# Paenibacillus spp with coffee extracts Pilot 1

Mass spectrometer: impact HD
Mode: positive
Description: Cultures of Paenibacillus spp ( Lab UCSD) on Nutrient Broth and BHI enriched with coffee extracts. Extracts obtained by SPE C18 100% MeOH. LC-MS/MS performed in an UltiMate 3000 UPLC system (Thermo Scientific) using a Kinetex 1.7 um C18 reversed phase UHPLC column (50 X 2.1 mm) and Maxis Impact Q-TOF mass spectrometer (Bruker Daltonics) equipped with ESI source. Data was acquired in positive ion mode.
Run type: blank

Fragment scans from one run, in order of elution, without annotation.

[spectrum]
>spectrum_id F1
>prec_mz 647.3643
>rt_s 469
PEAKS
104.9649 : 7
172.9592 : 10
176.0463 : 7
186.9761 : 17
214.9477 : 8
240.9528 : 10
608.4164 : 46
609.4227 : 9
645.5411 : 7
647.3632 : 100

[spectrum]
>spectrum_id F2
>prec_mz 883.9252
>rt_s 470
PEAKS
841.5809 : 28
841.9133 : 34
860.9275 : 81
861.2637 : 100
861.5976 : 75
861.9339 : 37
880.2769 : 35
880.6106 : 83
880.9440 : 49
881.2761 : 26

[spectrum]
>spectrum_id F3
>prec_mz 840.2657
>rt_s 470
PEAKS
496.3261 : 53
525.3489 : 51
823.3094 : 76
823.5581 : 62
823.8079 : 61
837.5657 : 58
837.8182 : 88
838.0706 : 72
838.3180 : 54
838.5648 : 100

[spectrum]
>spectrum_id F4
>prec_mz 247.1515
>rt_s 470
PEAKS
83.0282 : 6
107.0331 : 10
124.0610 : 100
125.0644 : 5
148.0652 : 21
165.0920 : 8

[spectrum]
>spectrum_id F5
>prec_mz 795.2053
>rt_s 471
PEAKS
237.0620 : 16
299.0523 : 8
301.0514 : 6
355.0596 : 12
356.0601 : 9
357.0568 : 9
360.0185 : 6
361.0165 : 6
792.2755 : 5
795.2037 : 100

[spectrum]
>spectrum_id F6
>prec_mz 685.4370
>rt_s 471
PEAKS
104.9651 : 1
172.9567 : 1
176.0464 : 1
186.9758 : 1
519.2548 : 1
520.2593 : 1
647.3610 : 1
683.3481 : 1
685.4360 : 100

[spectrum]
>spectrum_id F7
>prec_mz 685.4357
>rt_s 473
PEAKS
64.9454 : 1
104.9630 : 1
172.9577 : 1
186.9750 : 1
519.2586 : 1
647.3684 : 1
666.2003 : 1
685.4355 : 100

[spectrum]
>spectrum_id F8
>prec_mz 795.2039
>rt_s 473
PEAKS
237.0641 : 22
238.0633 : 11
239.0650 : 11
299.0506 : 14
300.0500 : 11
355.0608 : 18
356.0626 : 14
357.0577 : 16
359.0189 : 11
795.2035 : 100

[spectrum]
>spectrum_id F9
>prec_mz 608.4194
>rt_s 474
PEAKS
104.9633 : 6
158.9425 : 3
162.0288 : 2
172.9590 : 6
176.0440 : 5
184.8654 : 2
186.9741 : 3
214.9483 : 3
228.9668 : 4
608.4185 : 100

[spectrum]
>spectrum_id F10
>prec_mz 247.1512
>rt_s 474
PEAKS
107.0320 : 7
124.0608 : 100
125.0610 : 7
148.0642 : 25
165.0924 : 11
184.8681 : 5

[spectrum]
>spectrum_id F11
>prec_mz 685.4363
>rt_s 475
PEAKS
172.9595 : 1
184.8705 : 1
186.9748 : 1
214.9506 : 1
254.9692 : 1
519.2623 : 2
683.6440 : 1
685.4354 : 100

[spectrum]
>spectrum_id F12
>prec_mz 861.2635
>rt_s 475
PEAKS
299.0413 : 13
373.0645 : 22
541.1174 : 24
795.2053 : 54
796.2054 : 37
797.2045 : 24
841.5810 : 37
841.9165 : 37
842.2499 : 25
861.2630 : 100

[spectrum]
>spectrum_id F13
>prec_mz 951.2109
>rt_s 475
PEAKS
433.0698 : 33
434.0702 : 12
467.0960 : 29
468.0986 : 13
507.0894 : 12
541.1176 : 100
542.1178 : 45
543.1154 : 33
615.1381 : 19
616.1406 : 12

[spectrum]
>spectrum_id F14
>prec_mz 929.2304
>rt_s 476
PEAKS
299.0515 : 7
355.0605 : 22
356.0614 : 11
357.0601 : 10
359.0211 : 8
371.0930 : 8
795.2050 : 28
796.2059 : 20
797.2063 : 11
929.2277 : 100

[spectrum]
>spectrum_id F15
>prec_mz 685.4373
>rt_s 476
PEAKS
104.9647 : 1
176.0418 : 1
228.9681 : 1
519.2703 : 1
647.3698 : 1
666.4532 : 1
683.3433 : 1
685.4368 : 100

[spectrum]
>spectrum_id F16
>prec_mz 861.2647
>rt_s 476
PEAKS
373.0654 : 16
541.1181 : 15
795.2067 : 32
796.2036 : 23
797.2047 : 14
841.5823 : 32
841.9166 : 38
842.2503 : 23
842.5849 : 13
861.2650 : 100

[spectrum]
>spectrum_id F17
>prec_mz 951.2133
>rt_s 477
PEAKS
433.0704 : 34
434.0708 : 12
467.0979 : 28
507.0914 : 13
541.1188 : 100
542.1191 : 45
543.1178 : 35
544.1184 : 11
615.1395 : 20
616.1400 : 11

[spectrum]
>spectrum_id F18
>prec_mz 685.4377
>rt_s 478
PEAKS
104.9624 : 1
172.9564 : 1
186.9815 : 1
189.0327 : 1
519.2589 : 1
520.2548 : 1
683.4196 : 1
685.4373 : 100

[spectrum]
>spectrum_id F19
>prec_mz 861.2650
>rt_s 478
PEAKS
373.0634 : 9
541.1179 : 11
795.2067 : 25
796.2083 : 18
797.2023 : 11
841.5807 : 27
841.9172 : 32
842.2544 : 17
842.5873 : 10
861.2640 : 100

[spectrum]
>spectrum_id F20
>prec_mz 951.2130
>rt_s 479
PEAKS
433.0701 : 37
434.0707 : 13
467.0973 : 31
468.0993 : 12
507.0907 : 12
541.1181 : 100
542.1192 : 48
543.1168 : 35
615.1390 : 21
616.1393 : 13

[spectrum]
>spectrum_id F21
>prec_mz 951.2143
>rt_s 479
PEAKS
433.0703 : 35
434.0714 : 12
467.0989 : 31
468.0991 : 12
507.0921 : 11
541.1189 : 100
542.1202 : 45
543.1176 : 34
615.1411 : 20
616.1422 : 11

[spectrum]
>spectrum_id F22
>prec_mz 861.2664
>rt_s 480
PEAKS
554.3711 : 2
554.8724 : 2
795.2126 : 2
796.2036 : 2
841.5823 : 24
841.9194 : 29
842.2516 : 17
842.5886 : 10
842.9237 : 5
861.2652 : 100

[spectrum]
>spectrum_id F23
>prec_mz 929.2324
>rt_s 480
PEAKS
223.0463 : 6
284.9971 : 6
299.0521 : 12
355.0612 : 29
356.0616 : 16
357.0593 : 15
359.0208 : 10
360.0231 : 7
371.0929 : 6
929.2313 : 100

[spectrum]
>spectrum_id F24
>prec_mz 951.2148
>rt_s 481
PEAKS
433.0711 : 34
434.0722 : 12
467.0993 : 31
468.0984 : 12
507.0916 : 12
541.1201 : 100
542.1204 : 45
543.1184 : 34
544.1182 : 11
615.1400 : 21

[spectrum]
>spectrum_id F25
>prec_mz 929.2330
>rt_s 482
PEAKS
299.0502 : 11
355.0620 : 31
356.0624 : 20
357.0610 : 17
359.0213 : 13
360.0203 : 7
361.0180 : 6
371.0945 : 9
429.0854 : 6
929.2327 : 100

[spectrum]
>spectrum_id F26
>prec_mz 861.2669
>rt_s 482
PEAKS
438.2860 : 2
467.3069 : 1
525.3475 : 2
823.3115 : 2
841.5811 : 18
841.9198 : 19
842.2544 : 13
842.5858 : 6
842.9202 : 4
861.2668 : 100

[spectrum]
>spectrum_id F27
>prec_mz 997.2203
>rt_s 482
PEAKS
433.0710 : 49
467.0988 : 28
541.1200 : 100
542.1202 : 50
543.1183 : 36
615.1405 : 24
929.2316 : 77
930.2325 : 63
931.2313 : 64
932.2305 : 34

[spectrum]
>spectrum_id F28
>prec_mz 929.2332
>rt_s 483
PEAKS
299.0511 : 12
355.0624 : 29
356.0638 : 15
357.0606 : 15
359.0202 : 12
360.0230 : 7
361.0197 : 8
371.0931 : 8
372.0932 : 6
929.2332 : 100

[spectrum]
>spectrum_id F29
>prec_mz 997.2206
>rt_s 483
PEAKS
433.0708 : 48
467.0986 : 25
541.1190 : 100
542.1193 : 50
543.1172 : 31
615.1381 : 21
929.2322 : 65
930.2316 : 57
931.2292 : 57
932.2307 : 32

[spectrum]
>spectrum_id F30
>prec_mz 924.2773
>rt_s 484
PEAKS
223.0477 : 16
284.9982 : 12
299.0512 : 29
355.0613 : 100
356.0625 : 30
357.0592 : 19
359.0199 : 33
371.0931 : 32
429.0834 : 31
430.0848 : 12

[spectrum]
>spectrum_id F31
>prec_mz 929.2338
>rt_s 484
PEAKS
299.0504 : 11
355.0618 : 21
356.0624 : 15
357.0591 : 13
359.0209 : 9
360.0216 : 6
371.0940 : 7
429.0825 : 7
430.0832 : 6
929.2323 : 100

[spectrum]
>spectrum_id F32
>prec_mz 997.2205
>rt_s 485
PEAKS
433.0707 : 46
434.0720 : 21
467.0984 : 30
541.1195 : 100
542.1196 : 48
543.1182 : 36
929.2339 : 78
930.2328 : 59
931.2312 : 63
932.2294 : 33

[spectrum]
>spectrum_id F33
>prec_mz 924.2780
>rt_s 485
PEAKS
223.0468 : 16
284.9987 : 16
299.0527 : 30
355.0619 : 100
356.0620 : 34
357.0602 : 19
359.0211 : 38
371.0929 : 31
429.0841 : 29
430.0842 : 15

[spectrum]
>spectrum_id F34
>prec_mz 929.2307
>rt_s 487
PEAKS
355.0612 : 10
356.0620 : 8
357.0592 : 6
861.2651 : 9
861.5973 : 6
875.6059 : 8
880.2822 : 6
880.6114 : 10
880.9449 : 8
929.2303 : 100

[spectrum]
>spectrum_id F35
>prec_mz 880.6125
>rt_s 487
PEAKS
467.3014 : 6
860.5898 : 8
860.9305 : 71
861.2637 : 100
861.5985 : 54
861.9306 : 34
862.2661 : 10
876.6116 : 8
876.9409 : 8
880.6119 : 84

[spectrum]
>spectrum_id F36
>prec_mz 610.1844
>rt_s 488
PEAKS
149.0216 : 21
167.0339 : 22
221.0668 : 20
239.0799 : 49
284.9972 : 45
299.0497 : 49
355.0608 : 100
356.0615 : 34
357.0596 : 20
418.9889 : 21

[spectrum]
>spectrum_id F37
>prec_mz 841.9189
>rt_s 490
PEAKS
254.9691 : 3
801.3079 : 3
801.5375 : 4
823.3176 : 3
838.0736 : 4
838.3094 : 5
838.5700 : 5
839.5428 : 4
839.7841 : 3
841.9177 : 100

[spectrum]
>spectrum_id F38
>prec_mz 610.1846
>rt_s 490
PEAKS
167.0340 : 19
221.0675 : 20
239.0788 : 51
266.9853 : 18
284.9981 : 52
299.0511 : 54
355.0609 : 100
356.0616 : 44
357.0609 : 22
418.9899 : 20

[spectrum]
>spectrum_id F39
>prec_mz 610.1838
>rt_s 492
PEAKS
149.0217 : 21
167.0344 : 20
221.0672 : 15
239.0792 : 52
284.9971 : 49
285.9983 : 15
299.0501 : 47
355.0605 : 100
356.0605 : 44
357.0578 : 20

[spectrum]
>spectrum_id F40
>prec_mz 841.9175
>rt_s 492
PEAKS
801.5316 : 5
827.3070 : 3
838.0616 : 5
838.3216 : 6
838.5637 : 7
839.0527 : 3
839.2916 : 6
839.5424 : 5
839.7911 : 3
841.9169 : 100

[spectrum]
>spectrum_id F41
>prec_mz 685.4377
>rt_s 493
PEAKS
683.4201 : 1
685.4368 : 100

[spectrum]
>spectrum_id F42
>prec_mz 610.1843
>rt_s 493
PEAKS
149.0218 : 22
167.0348 : 21
221.0672 : 21
239.0797 : 47
284.9970 : 45
299.0497 : 50
355.0607 : 100
356.0617 : 40
357.0595 : 18
418.9894 : 20

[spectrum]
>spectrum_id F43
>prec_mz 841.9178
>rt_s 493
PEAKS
801.3018 : 6
838.0698 : 7
838.3144 : 8
838.5603 : 10
838.8209 : 6
839.0588 : 6
839.2959 : 8
839.5462 : 5
839.8025 : 4
841.9174 : 100

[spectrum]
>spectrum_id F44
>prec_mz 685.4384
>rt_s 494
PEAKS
685.4379 : 100

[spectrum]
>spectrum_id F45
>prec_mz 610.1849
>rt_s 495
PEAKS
149.0214 : 20
167.0344 : 27
221.0680 : 20
239.0796 : 58
284.9970 : 52
299.0512 : 54
355.0614 : 100
356.0620 : 39
357.0596 : 21
418.9919 : 19

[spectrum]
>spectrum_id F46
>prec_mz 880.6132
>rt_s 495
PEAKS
217.0863 : 6
685.4333 : 5
838.0781 : 6
860.9344 : 59
861.2645 : 73
861.5983 : 43
861.9376 : 24
862.2679 : 10
876.9423 : 6
880.6118 : 100

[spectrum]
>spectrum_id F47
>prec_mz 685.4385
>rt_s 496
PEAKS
685.4379 : 100

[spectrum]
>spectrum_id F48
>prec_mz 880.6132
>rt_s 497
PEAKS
217.0882 : 8
685.4380 : 9
860.9313 : 66
861.2654 : 76
861.5996 : 46
861.9338 : 28
862.2690 : 10
876.6097 : 8
876.9410 : 6
880.6123 : 100

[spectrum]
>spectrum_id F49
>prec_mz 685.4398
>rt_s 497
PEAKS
685.4390 : 100

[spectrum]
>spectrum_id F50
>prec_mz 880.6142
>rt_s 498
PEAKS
217.0876 : 11
685.4404 : 7
860.9328 : 78
861.2681 : 81
861.6040 : 50
861.9397 : 28
862.2739 : 10
876.6202 : 6
876.9468 : 6
880.6151 : 100

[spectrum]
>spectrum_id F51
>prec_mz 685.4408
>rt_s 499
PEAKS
685.4404 : 100

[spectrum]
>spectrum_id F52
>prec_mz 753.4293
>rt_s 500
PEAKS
88.0818 : 9
685.4407 : 100
686.4435 : 51
687.4473 : 12

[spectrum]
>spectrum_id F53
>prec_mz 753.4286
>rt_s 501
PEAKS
88.0822 : 10
685.4389 : 100
686.4420 : 50
687.4435 : 12

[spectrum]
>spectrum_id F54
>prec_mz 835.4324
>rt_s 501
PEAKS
685.4384 : 100
686.4415 : 44
687.4457 : 12

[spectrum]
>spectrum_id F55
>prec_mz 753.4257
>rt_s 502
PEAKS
88.0814 : 8
685.4368 : 100
686.4389 : 49
687.4448 : 12

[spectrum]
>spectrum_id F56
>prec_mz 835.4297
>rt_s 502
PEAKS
685.4365 : 100
686.4401 : 51
687.4451 : 12

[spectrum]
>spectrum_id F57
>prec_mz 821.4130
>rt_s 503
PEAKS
158.1315 : 8
685.4368 : 100
686.4395 : 49
687.4423 : 11

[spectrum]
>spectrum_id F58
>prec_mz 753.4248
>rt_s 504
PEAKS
88.0815 : 10
685.4360 : 100
686.4400 : 51
687.4426 : 11

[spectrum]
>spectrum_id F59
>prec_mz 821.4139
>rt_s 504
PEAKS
158.1317 : 11
685.4362 : 100
686.4399 : 52
687.4406 : 10

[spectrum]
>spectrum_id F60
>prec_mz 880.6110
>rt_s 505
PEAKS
217.0868 : 11
685.4372 : 6
860.9286 : 55
861.2639 : 80
861.5978 : 46
861.9326 : 23
862.2693 : 7
876.6052 : 6
876.9446 : 6
880.6110 : 100
